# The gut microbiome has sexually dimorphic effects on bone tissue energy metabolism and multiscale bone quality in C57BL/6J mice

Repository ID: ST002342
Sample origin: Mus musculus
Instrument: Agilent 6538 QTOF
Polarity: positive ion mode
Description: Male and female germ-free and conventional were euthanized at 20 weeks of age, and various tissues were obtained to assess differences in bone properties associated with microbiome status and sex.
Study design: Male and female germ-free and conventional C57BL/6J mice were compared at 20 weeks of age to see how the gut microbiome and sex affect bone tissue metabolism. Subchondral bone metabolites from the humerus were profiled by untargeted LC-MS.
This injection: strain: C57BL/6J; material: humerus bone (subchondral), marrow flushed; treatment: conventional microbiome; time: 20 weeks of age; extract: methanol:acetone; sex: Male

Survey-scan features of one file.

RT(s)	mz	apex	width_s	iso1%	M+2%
11	103.952	9.0e4	42	3	47
11	103.127	2.4e4	39	-	-
11	158.959	1.9e4	40	-	-
11	135.001	1.1e4	41	-	-
12	124.082	6.4e4	8	-	-
12	138.097	1.1e4	35	-	-
16	162.123	9.9e3	41	-	-
18	124.086	6.0e4	31	-	-
23	294.932	1.5e4	41	-	-
49	643.288	3.6e4	4	-	-
51	659.281	4.1e4	5	-	-
52	343.216	3.1e4	7	-	-
52	419.179	1.6e4	5	-	-
52	341.203	9.9e3	5	-	-
53	359.216	1.3e5	5	-	-
53	383.215	3.4e4	5	-	-
53	398.235	2.1e4	5	-	-
56	437.190	5.3e5	4	-	-
59	604.438	2.5e6	5	35	8
59	560.407	2.4e6	4	32	6
59	537.333	1.7e6	5	28	-
59	516.380	1.2e6	4	32	-
59	493.306	1.1e6	7	27	-
59	460.262	1.0e6	5	26	-
59	472.353	5.7e5	4	30	-
59	618.446	1.2e5	5	-	-
59	428.328	1.1e5	7	-	-
60	625.385	2.5e6	5	33	7
60	581.354	2.1e6	5	33	-
60	648.459	1.8e6	5	35	8
60	620.428	1.4e6	5	34	8
60	576.401	9.1e5	5	33	-
60	415.208	5.4e5	7	26	-
60	851.391	4.9e5	10	53	16
60	532.379	4.6e5	5	32	-
60	449.279	3.1e5	5	25	-
60	119.082	1.5e5	7	-	-
60	230.245	1.4e5	5	-	-
60	488.352	1.3e5	5	-	-
60	639.395	1.3e5	5	-	-
